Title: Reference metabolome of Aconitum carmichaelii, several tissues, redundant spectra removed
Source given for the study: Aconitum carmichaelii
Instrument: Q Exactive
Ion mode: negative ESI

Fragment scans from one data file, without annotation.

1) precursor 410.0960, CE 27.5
{"mz": [78.959, 96.960, 99.926, 100.926, 100.934, 115.921, 116.929, 118.900, 119.900, 119.908, 134.895, 135.903, 341.026, 374.119, 375.120, 410.096], "abundance": [2, 21, 69, 3, 4, 9, 9, 100, 3, 5, 7, 22, 2, 17, 2, 63]}

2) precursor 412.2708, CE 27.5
{"mz": [62.922, 109.849, 292.833, 297.842], "abundance": [82, 92, 91, 100]}

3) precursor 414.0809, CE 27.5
{"mz": [69.034, 107.014, 125.025, 133.017, 134.025, 135.009, 135.028, 161.012, 166.015, 181.038, 182.046, 212.035, 232.010, 240.030, 241.038, 242.022, 264.036, 285.028, 300.051, 301.056, 321.016, 332.078, 333.084, 354.059, 367.017, 367.057, 382.093, 400.051], "abundance": [5, 3, 3, 9, 100, 3, 3, 3, 4, 10, 3, 4, 5, 5, 18, 4, 3, 11, 66, 5, 3, 83, 6, 5, 4, 3, 8, 6]}

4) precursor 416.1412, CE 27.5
{"mz": [61.988], "abundance": [100]}

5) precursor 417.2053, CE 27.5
{"mz": [59.014, 69.880, 166.014, 171.104, 192.031, 225.149, 225.916, 236.812, 331.790, 343.248, 390.083], "abundance": [34, 57, 27, 50, 27, 26, 25, 24, 25, 100, 28]}

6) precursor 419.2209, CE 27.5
{"mz": [50.053, 59.014, 73.934, 129.857, 150.060, 210.159], "abundance": [94, 100, 90, 87, 95, 95]}

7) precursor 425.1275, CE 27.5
{"mz": [61.988, 84.939, 99.926, 100.934, 115.921, 116.929, 117.929, 321.042, 338.047, 357.079, 359.096, 371.096, 385.075, 389.106, 390.108, 403.085, 404.089, 407.120, 421.097, 425.128], "abundance": [5, 3, 74, 32, 54, 100, 5, 2, 3, 3, 2, 3, 3, 38, 7, 11, 2, 5, 4, 18]}

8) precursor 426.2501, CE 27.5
{"mz": [61.988, 76.974, 96.960, 282.716, 291.197, 309.208], "abundance": [64, 29, 42, 32, 53, 100]}

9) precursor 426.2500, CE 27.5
{"mz": [64.970, 70.947, 87.006, 96.960, 99.926, 115.922, 118.900, 134.895, 233.959, 280.036, 390.112, 391.119, 394.094], "abundance": [25, 28, 22, 64, 100, 27, 53, 59, 25, 24, 46, 26, 49]}

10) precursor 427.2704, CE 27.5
{"mz": [59.014, 61.988, 71.014, 91.040, 99.926, 118.900, 119.947, 221.116, 260.103, 275.202, 289.181, 293.212, 307.191, 311.223, 329.172, 367.148], "abundance": [100, 36, 3, 2, 4, 3, 10, 5, 4, 2, 4, 14, 7, 5, 6, 4]}

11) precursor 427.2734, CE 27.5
{"mz": [71.014, 116.929, 186.056, 309.207, 406.967, 427.271], "abundance": [36, 24, 33, 100, 24, 55]}

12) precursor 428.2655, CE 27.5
{"mz": [52.048, 61.988, 96.960, 99.926, 118.900, 134.895, 135.903, 230.082, 293.214, 392.130, 396.109], "abundance": [10, 14, 21, 36, 100, 30, 12, 26, 17, 17, 54]}

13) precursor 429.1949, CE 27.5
{"mz": [99.926, 100.934, 101.934, 115.921, 116.921, 116.929, 172.955, 429.196], "abundance": [6, 48, 3, 100, 4, 7, 7, 6]}

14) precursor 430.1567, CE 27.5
{"mz": [61.988], "abundance": [100]}

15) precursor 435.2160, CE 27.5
{"mz": [77.347, 98.219, 131.416, 132.759, 136.290, 136.520, 325.200, 374.362, 423.215], "abundance": [63, 100, 65, 80, 64, 57, 78, 67, 78]}

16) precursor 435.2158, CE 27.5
{"mz": [111.009, 137.907, 138.934, 209.119, 228.766, 305.175], "abundance": [100, 18, 16, 24, 21, 35]}

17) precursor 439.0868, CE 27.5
{"mz": [78.959, 96.961, 96.970, 217.003], "abundance": [46, 14, 100, 2]}

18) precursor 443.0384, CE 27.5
{"mz": [59.014, 115.025, 117.005, 157.036, 159.015, 160.016, 201.026, 202.028, 217.004, 259.016, 301.027, 302.028], "abundance": [67, 7, 8, 2, 87, 6, 23, 2, 4, 4, 100, 17]}

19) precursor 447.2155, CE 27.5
{"mz": [58.958, 59.014, 61.988, 65.891, 79.114, 116.928, 132.964, 167.865, 183.139, 249.187, 255.230, 279.232, 291.195, 427.254], "abundance": [51, 100, 82, 51, 50, 90, 51, 62, 87, 96, 60, 86, 65, 54]}

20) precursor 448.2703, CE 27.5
{"mz": [69.931, 78.959, 92.890, 96.960, 153.020, 279.233, 280.236], "abundance": [51, 18, 16, 17, 15, 20, 100]}

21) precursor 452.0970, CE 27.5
{"mz": [59.014, 61.988, 71.014, 101.025, 183.058, 191.056, 192.060], "abundance": [6, 100, 3, 2, 6, 12, 4]}

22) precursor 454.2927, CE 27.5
{"mz": [61.988], "abundance": [100]}

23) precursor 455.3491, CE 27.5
{"mz": [51.984, 137.021, 141.116, 174.929, 224.168], "abundance": [58, 61, 55, 61, 100]}

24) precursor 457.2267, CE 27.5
{"mz": [99.926, 100.934, 101.934, 115.921, 116.921, 116.929, 172.955], "abundance": [15, 90, 4, 100, 4, 12, 3]}

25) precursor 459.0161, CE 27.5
{"mz": [59.014, 115.025, 117.005, 132.982, 156.999, 159.015, 160.016, 174.993, 201.026, 217.003, 259.016, 274.994, 301.027, 302.029, 317.004, 318.006, 417.005], "abundance": [95, 10, 11, 3, 2, 92, 6, 22, 17, 43, 3, 6, 56, 8, 100, 8, 2]}

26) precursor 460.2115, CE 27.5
{"mz": [61.988, 64.047, 195.054, 206.813, 217.253, 230.082, 232.054, 331.068, 410.126, 442.152], "abundance": [21, 14, 19, 16, 18, 50, 15, 20, 100, 69]}

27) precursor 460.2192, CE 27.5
{"mz": [61.988], "abundance": [100]}

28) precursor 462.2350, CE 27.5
{"mz": [59.014, 61.988, 78.959], "abundance": [5, 100, 2]}

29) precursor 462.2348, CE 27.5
{"mz": [61.988], "abundance": [100]}

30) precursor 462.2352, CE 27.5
{"mz": [61.988, 152.996], "abundance": [100, 2]}

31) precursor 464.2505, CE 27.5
{"mz": [61.988, 69.077, 78.959, 87.009, 152.996], "abundance": [100, 3, 2, 2, 2]}

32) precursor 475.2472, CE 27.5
{"mz": [78.959, 190.834, 321.884, 352.100, 361.313], "abundance": [84, 71, 73, 72, 100]}

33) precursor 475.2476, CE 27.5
{"mz": [147.101, 151.076, 201.197, 277.215, 319.228], "abundance": [21, 29, 23, 100, 26]}

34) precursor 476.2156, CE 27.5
{"mz": [61.988], "abundance": [100]}

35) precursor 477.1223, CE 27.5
{"mz": [73.959, 78.959, 184.004, 213.056, 343.887, 459.358], "abundance": [26, 100, 28, 40, 27, 32]}

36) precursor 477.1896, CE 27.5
{"mz": [59.014, 78.959, 96.970, 152.996, 171.007, 477.190], "abundance": [2, 60, 7, 100, 6, 11]}

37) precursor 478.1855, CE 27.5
{"mz": [61.988, 108.941, 118.142, 225.842], "abundance": [100, 2, 2, 2]}

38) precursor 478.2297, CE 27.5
{"mz": [59.014, 61.988, 87.009, 152.996], "abundance": [2, 100, 2, 2]}

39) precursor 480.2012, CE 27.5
{"mz": [59.014, 61.988], "abundance": [3, 100]}

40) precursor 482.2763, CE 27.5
{"mz": [59.014], "abundance": [100]}

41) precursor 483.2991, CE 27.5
{"mz": [59.014, 111.009], "abundance": [100, 3]}

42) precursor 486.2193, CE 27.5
{"mz": [61.988], "abundance": [100]}

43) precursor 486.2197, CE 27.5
{"mz": [61.988], "abundance": [100]}

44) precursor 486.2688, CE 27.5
{"mz": [88.040, 147.082, 163.113, 187.113, 309.222, 337.217, 338.221, 486.268], "abundance": [60, 3, 4, 3, 2, 100, 9, 11]}

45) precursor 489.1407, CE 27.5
{"mz": [59.014, 71.014, 75.009, 89.024, 93.035, 101.025, 119.050, 132.022, 134.038, 135.046, 147.045, 149.061, 160.017, 163.040, 175.040, 176.047, 191.071, 193.051, 207.066, 210.069, 211.077, 235.061, 237.093, 239.108, 253.087, 265.088, 295.082, 327.094], "abundance": [27, 18, 11, 17, 14, 11, 16, 21, 59, 15, 6, 9, 99, 6, 100, 12, 14, 72, 6, 8, 21, 44, 40, 11, 6, 8, 13, 29]}

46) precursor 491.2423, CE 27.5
{"mz": [52.811, 52.964, 53.531, 56.845, 60.328, 61.347, 71.313, 73.333, 88.856, 218.951, 258.306], "abundance": [72, 69, 77, 69, 72, 77, 100, 70, 77, 89, 79]}

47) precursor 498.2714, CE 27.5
{"mz": [52.031, 76.384, 98.656, 123.325, 127.510, 177.714, 435.651], "abundance": [81, 80, 100, 97, 92, 84, 98]}

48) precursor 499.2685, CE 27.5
{"mz": [75.876, 211.796, 363.089, 381.043], "abundance": [88, 100, 91, 94]}

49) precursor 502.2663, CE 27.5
{"mz": [61.988, 69.161, 98.226], "abundance": [100, 6, 2]}

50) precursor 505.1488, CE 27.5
{"mz": [59.014, 71.014, 89.024, 101.025, 126.996, 131.087, 151.032, 163.077, 165.048, 167.063, 168.067, 211.053], "abundance": [6, 4, 3, 2, 13, 2, 3, 2, 3, 100, 3, 33]}

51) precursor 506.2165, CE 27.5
{"mz": [59.014, 71.014, 89.025, 147.046, 164.071, 203.066, 341.106, 506.217], "abundance": [27, 13, 17, 15, 22, 10, 17, 100]}
